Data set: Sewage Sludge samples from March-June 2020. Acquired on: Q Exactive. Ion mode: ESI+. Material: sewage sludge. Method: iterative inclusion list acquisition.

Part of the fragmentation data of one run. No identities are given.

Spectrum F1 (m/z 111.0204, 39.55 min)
{55.0550, 2}
{69.0707, 5}
{78.9950, 4}
{78.9997, 3}
{88.0047, 42}
{97.0099, 100}
{106.0150, 29}
{111.0207, 6}

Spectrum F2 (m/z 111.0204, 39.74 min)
{55.0550, 2}
{69.0706, 9}
{78.9949, 4}
{78.9996, 2}
{87.0045, 2}
{88.0047, 42}
{97.0099, 100}
{106.0150, 16}
{111.0207, 6}

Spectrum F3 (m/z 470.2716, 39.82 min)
{101.0272, 6}
{117.0573, 13}
{162.0368, 68}
{190.0317, 100}
{470.2668, 17}

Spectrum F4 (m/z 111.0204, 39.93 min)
{69.0706, 4}
{78.9949, 4}
{78.9996, 3}
{88.0048, 37}
{97.0099, 100}
{106.0150, 23}
{111.0208, 6}

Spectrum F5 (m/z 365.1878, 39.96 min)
{57.0709, 6}
{89.0604, 8}
{92.0119, 7}
{130.9788, 6}
{248.0405, 6}
{279.1049, 15}
{281.1189, 17}
{283.1355, 9}
{297.1146, 11}
{299.1299, 35}
{301.1457, 54}
{319.1559, 100}
{337.1660, 26}
{342.1720, 10}

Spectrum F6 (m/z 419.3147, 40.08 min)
{56.0735, 7}
{57.0708, 60}
{71.0863, 96}
{85.1016, 54}
{99.8588, 6}
{149.0231, 100}

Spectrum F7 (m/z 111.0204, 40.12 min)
{69.0706, 2}
{78.9949, 4}
{88.0048, 39}
{97.0099, 100}
{106.0150, 22}
{111.0207, 5}

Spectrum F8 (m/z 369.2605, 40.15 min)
{57.0706, 5}
{84.0382, 5}
{95.0867, 6}
{100.1205, 5}
{101.9691, 4}
{126.9178, 6}
{129.1320, 5}
{195.8603, 4}
{211.1314, 5}
{228.1332, 5}
{324.3258, 33}
{369.2596, 100}

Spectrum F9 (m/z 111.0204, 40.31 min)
{69.0706, 2}
{78.9950, 4}
{88.0047, 34}
{97.0099, 100}
{106.0151, 23}
{111.0207, 4}

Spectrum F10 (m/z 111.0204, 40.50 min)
{57.9357, 2}
{78.9949, 3}
{88.0048, 37}
{97.0099, 100}
{106.0151, 23}
{111.0210, 4}

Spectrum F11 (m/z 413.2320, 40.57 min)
{69.0706, 4}
{77.9873, 3}
{94.9898, 3}
{188.9830, 7}
{195.0289, 16}
{233.0805, 47}
{242.0940, 20}
{287.9488, 4}
{289.1432, 23}
{301.1089, 20}
{375.3107, 4}
{413.2316, 100}

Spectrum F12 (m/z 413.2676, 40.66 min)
{69.0706, 10}
{188.9830, 5}
{195.0285, 28}
{233.0804, 100}
{242.0938, 6}
{287.1271, 7}
{289.1428, 45}
{296.8877, 3}
{301.1078, 7}
{329.1724, 4}
{353.8217, 4}

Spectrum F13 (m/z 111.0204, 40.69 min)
{78.9949, 5}
{88.0048, 53}
{97.0099, 100}
{106.0151, 23}
{111.0207, 7}

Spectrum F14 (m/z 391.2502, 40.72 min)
{57.0708, 25}
{71.0863, 32}
{88.9696, 12}
{92.0134, 3}
{119.8343, 3}
{130.9798, 19}
{148.9902, 100}
{149.0232, 92}
{167.0006, 75}
{167.0336, 9}
{233.8324, 2}
{242.8564, 3}
{259.9868, 3}
{279.1257, 3}

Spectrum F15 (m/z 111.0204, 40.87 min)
{69.0706, 3}
{78.9950, 4}
{88.0047, 36}
{97.0099, 100}
{106.0151, 23}
{111.0208, 6}

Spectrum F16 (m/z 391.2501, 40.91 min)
{57.0708, 26}
{71.0863, 24}
{85.0653, 3}
{85.1016, 5}
{88.9697, 10}
{130.9797, 14}
{148.9902, 100}
{149.0232, 79}
{167.0007, 65}
{167.0336, 5}
{279.1243, 3}

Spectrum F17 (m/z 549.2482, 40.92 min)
{61.0275, 4}
{285.8224, 3}
{420.2296, 5}
{421.2379, 10}
{433.2015, 10}
{447.2191, 3}
{461.1995, 3}
{476.2158, 5}
{493.2593, 8}
{521.2552, 26}
{549.2482, 100}

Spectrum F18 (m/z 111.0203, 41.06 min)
{78.9949, 5}
{88.0047, 53}
{97.0099, 100}
{106.0150, 18}
{111.0208, 6}

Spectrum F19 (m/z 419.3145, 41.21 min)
{57.0707, 71}
{69.9069, 6}
{71.0863, 99}
{85.1017, 52}
{106.0327, 7}
{149.0230, 100}
{342.3508, 8}

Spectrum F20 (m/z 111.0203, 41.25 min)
{78.9949, 4}
{78.9997, 3}
{88.0047, 48}
{97.0099, 100}
{106.0150, 17}
{111.0208, 6}

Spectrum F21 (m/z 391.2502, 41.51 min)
{57.0707, 19}
{71.0862, 29}
{85.0651, 3}
{88.9697, 6}
{100.0891, 2}
{130.9798, 12}
{134.9225, 3}
{148.9902, 56}
{149.0231, 100}
{167.0007, 36}
{167.0335, 9}
{168.1270, 3}
{217.2588, 3}

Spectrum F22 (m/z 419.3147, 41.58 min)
{57.0708, 61}
{71.0863, 100}
{85.1017, 42}
{92.0116, 14}
{95.0849, 5}
{149.0228, 69}
{277.0665, 5}

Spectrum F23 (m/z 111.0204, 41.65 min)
{69.0706, 3}
{78.9950, 4}
{78.9998, 2}
{88.0048, 51}
{97.0099, 100}
{106.0151, 20}
{111.0206, 8}

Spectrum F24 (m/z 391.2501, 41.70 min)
{57.0707, 18}
{58.9275, 2}
{71.0863, 22}
{85.1017, 4}
{89.0601, 4}
{125.9431, 3}
{130.9795, 6}
{148.9903, 43}
{149.0232, 100}
{167.0010, 32}
{167.0340, 11}
{266.8260, 3}

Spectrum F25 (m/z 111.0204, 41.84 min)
{69.0705, 3}
{78.9949, 4}
{78.9997, 3}
{88.0047, 54}
{97.0099, 100}
{106.0150, 21}
{111.0208, 6}

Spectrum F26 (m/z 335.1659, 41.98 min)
{64.9991, 3}
{90.9482, 4}
{92.0122, 5}
{149.0236, 9}
{164.9991, 3}
{215.0506, 4}
{255.0667, 7}
{281.0981, 4}
{283.1127, 3}
{329.1201, 4}
{331.1357, 11}
{333.1508, 28}
{335.1664, 100}

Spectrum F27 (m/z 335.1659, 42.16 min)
{71.0372, 3}
{88.9686, 3}
{149.0233, 15}
{256.7617, 4}
{283.1138, 6}
{331.1344, 12}
{333.1507, 30}
{335.1661, 100}

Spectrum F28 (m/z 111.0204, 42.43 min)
{69.0706, 3}
{78.9950, 3}
{88.0048, 48}
{97.0099, 100}
{106.0151, 19}
{111.0209, 7}

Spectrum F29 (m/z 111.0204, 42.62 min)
{69.0707, 3}
{78.9949, 4}
{78.9997, 2}
{88.0048, 36}
{97.0099, 100}
{106.0151, 23}
{111.0208, 6}

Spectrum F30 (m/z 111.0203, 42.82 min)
{78.9949, 4}
{88.0047, 51}
{97.0099, 100}
{106.0150, 21}
{111.0208, 7}

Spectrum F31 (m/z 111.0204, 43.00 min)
{69.0709, 3}
{78.9952, 4}
{78.9997, 2}
{88.0048, 45}
{97.0099, 100}
{106.0151, 22}
{111.0207, 8}

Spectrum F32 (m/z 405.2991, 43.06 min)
{57.0708, 100}
{71.0862, 36}
{85.1019, 34}
{117.8402, 6}
{122.9387, 6}
{149.0232, 88}
{160.1040, 5}
{221.8415, 6}
{227.7706, 6}
{246.0871, 5}
{311.2856, 5}

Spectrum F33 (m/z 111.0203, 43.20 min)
{69.0707, 3}
{78.9949, 4}
{78.9997, 3}
{88.0047, 54}
{97.0099, 100}
{106.0151, 18}
{111.0209, 7}

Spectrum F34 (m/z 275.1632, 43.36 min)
{57.0707, 7}
{163.0384, 29}
{181.0496, 39}
{183.8005, 5}
{219.1009, 100}
{219.1223, 5}
{233.0086, 5}
{263.8758, 5}
{275.1632, 21}

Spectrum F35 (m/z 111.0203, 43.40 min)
{78.9949, 5}
{78.9996, 3}
{88.0048, 46}
{97.0099, 100}
{106.0152, 16}
{111.0210, 6}

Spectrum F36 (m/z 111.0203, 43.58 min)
{69.0707, 2}
{78.9949, 4}
{78.9996, 3}
{88.0047, 53}
{97.0099, 100}
{106.0150, 21}
{111.0207, 6}

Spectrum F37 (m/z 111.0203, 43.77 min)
{57.9358, 2}
{69.0706, 2}
{78.9950, 5}
{88.0048, 52}
{92.0121, 2}
{97.0099, 100}
{106.0151, 16}
{111.0208, 7}

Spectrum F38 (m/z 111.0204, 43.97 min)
{69.0707, 4}
{78.9949, 5}
{78.9996, 2}
{88.0047, 46}
{97.0099, 100}
{106.0151, 18}
{111.0207, 7}

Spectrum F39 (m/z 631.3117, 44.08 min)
{50.9972, 6}
{83.0108, 14}
{137.1018, 7}
{194.1277, 16}
{209.1151, 10}
{225.0917, 25}
{285.1133, 17}
{367.1918, 9}
{376.2266, 9}
{631.3127, 100}

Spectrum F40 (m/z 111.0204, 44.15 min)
{78.9949, 4}
{88.0047, 46}
{97.0099, 100}
{106.0151, 17}
{111.0207, 6}

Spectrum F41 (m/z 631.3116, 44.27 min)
{83.0109, 15}
{129.9661, 4}
{165.0885, 6}
{166.8097, 4}
{179.1038, 10}
{194.1277, 21}
{209.1142, 5}
{225.0914, 29}
{240.1152, 7}
{285.1130, 13}
{362.2140, 4}
{367.1909, 5}
{509.8788, 4}
{631.3115, 100}

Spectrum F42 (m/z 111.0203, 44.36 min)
{78.9949, 4}
{78.9995, 3}
{88.0047, 51}
{97.0098, 100}
{106.0150, 19}
{111.0206, 8}

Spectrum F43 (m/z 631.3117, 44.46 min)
{53.9774, 3}
{56.9911, 4}
{83.0110, 15}
{165.0881, 5}
{179.1043, 13}
{194.1277, 21}
{209.1139, 5}
{225.0916, 33}
{285.1101, 6}
{334.3497, 5}
{631.3123, 100}

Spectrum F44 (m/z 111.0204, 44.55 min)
{78.9948, 3}
{78.9996, 3}
{88.0047, 46}
{97.0099, 100}
{106.0151, 16}
{111.0208, 4}

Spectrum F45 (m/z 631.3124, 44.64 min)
{83.0110, 14}
{92.0113, 4}
{150.9518, 3}
{151.1092, 4}
{162.9384, 3}
{165.0899, 7}
{194.1274, 18}
{209.1152, 5}
{225.0914, 37}
{285.1128, 10}
{339.1610, 5}
{367.1905, 8}
{519.1799, 5}
{631.3118, 100}

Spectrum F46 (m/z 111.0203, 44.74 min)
{78.9949, 3}
{88.0047, 49}
{97.0099, 100}
{106.0151, 21}
{111.0207, 7}

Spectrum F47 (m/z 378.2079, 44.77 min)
{90.9485, 4}
{92.0119, 8}
{108.9582, 4}
{121.0016, 4}
{151.0192, 4}
{179.0514, 6}
{183.0091, 4}
{255.0684, 4}
{331.1382, 4}
{333.1505, 13}
{335.1654, 30}
{337.1819, 46}
{353.1780, 12}
{355.1923, 100}

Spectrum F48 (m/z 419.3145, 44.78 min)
{53.0031, 3}
{57.0708, 60}
{69.0702, 2}
{71.0863, 100}
{85.1018, 49}
{95.0857, 2}
{113.0962, 4}
{127.1478, 3}
{137.0593, 7}
{149.0231, 87}
{167.0339, 3}
{177.0910, 5}

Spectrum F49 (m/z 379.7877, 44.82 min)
{130.9993, 31}
{157.0152, 15}
{167.0359, 12}
{171.0308, 14}
{174.9897, 40}
{181.0526, 16}
{185.0104, 31}
{189.0057, 100}
{199.0265, 31}
{203.0207, 47}
{337.1667, 23}
{339.1833, 56}
{356.1956, 20}
{357.1929, 45}

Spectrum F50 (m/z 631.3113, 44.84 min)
{83.0110, 15}
{151.1093, 2}
{165.0888, 4}
{179.1044, 6}
{194.1275, 18}
{209.1152, 5}
{225.0916, 28}
{240.1155, 4}
{285.1132, 7}
{339.1597, 4}
{367.1909, 5}
{396.2300, 2}
{519.1838, 2}
{631.3116, 100}

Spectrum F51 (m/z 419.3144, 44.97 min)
{53.0031, 2}
{55.9013, 2}
{57.0708, 61}
{71.0863, 100}
{85.1018, 47}
{92.0126, 3}
{113.0967, 4}
{127.1481, 4}
{137.1399, 2}
{149.0232, 91}
{167.0345, 4}
{277.8884, 3}
{294.0928, 2}
{351.7614, 3}

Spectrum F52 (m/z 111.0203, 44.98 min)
{69.0705, 2}
{78.9949, 4}
{78.9997, 3}
{88.0047, 56}
{97.0099, 100}
{106.0151, 20}
{111.0207, 7}

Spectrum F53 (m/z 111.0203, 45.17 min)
{78.9949, 3}
{88.0047, 59}
{97.0099, 100}
{106.0151, 20}
{111.0209, 5}

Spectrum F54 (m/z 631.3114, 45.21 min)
{83.0110, 15}
{137.0576, 3}
{165.0887, 6}
{179.1042, 7}
{194.1272, 16}
{209.1152, 4}
{225.0919, 27}
{240.1155, 4}
{285.1141, 7}
{339.1595, 3}
{367.1900, 5}
{396.2279, 2}
{519.1858, 4}
{631.3119, 100}

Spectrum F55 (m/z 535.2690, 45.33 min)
{92.0121, 5}
{111.0318, 3}
{119.9978, 3}
{259.1339, 3}
{321.9106, 3}
{433.2004, 4}
{434.2454, 4}
{435.2531, 13}
{447.2167, 11}
{462.2354, 3}
{507.2758, 10}
{509.9399, 3}
{526.7830, 3}
{535.2690, 100}

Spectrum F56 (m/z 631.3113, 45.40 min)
{83.0110, 16}
{165.0885, 4}
{179.1043, 6}
{193.1195, 3}
{194.1274, 16}
{209.1151, 5}
{225.0917, 27}
{240.1160, 4}
{285.1133, 7}
{339.1603, 4}
{367.1915, 6}
{519.1813, 2}
{544.6142, 2}
{631.3120, 100}

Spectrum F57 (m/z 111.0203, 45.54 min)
{78.9949, 3}
{78.9998, 3}
{88.0048, 48}
{97.0099, 100}
{106.0151, 18}
{111.0208, 4}

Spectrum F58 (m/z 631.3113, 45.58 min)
{83.0110, 17}
{165.0882, 5}
{179.1045, 11}
{194.1272, 21}
{209.1151, 5}
{225.0914, 33}
{227.9991, 4}
{240.1131, 5}
{284.1049, 6}
{285.1122, 7}
{367.1908, 6}
{519.1904, 6}
{597.1081, 4}
{631.3113, 100}

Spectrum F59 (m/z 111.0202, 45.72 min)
{78.9949, 2}
{87.0046, 2}
{88.0047, 47}
{97.0099, 100}
{106.0150, 21}
{111.0208, 5}

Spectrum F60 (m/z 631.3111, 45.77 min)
{55.9416, 3}
{65.0535, 5}
{83.0107, 14}
{165.0893, 6}
{194.1278, 17}
{209.1144, 8}
{225.0920, 20}
{285.1136, 5}
{349.8081, 5}
{510.0352, 5}
{547.0443, 6}
{568.5855, 5}
{631.3123, 100}
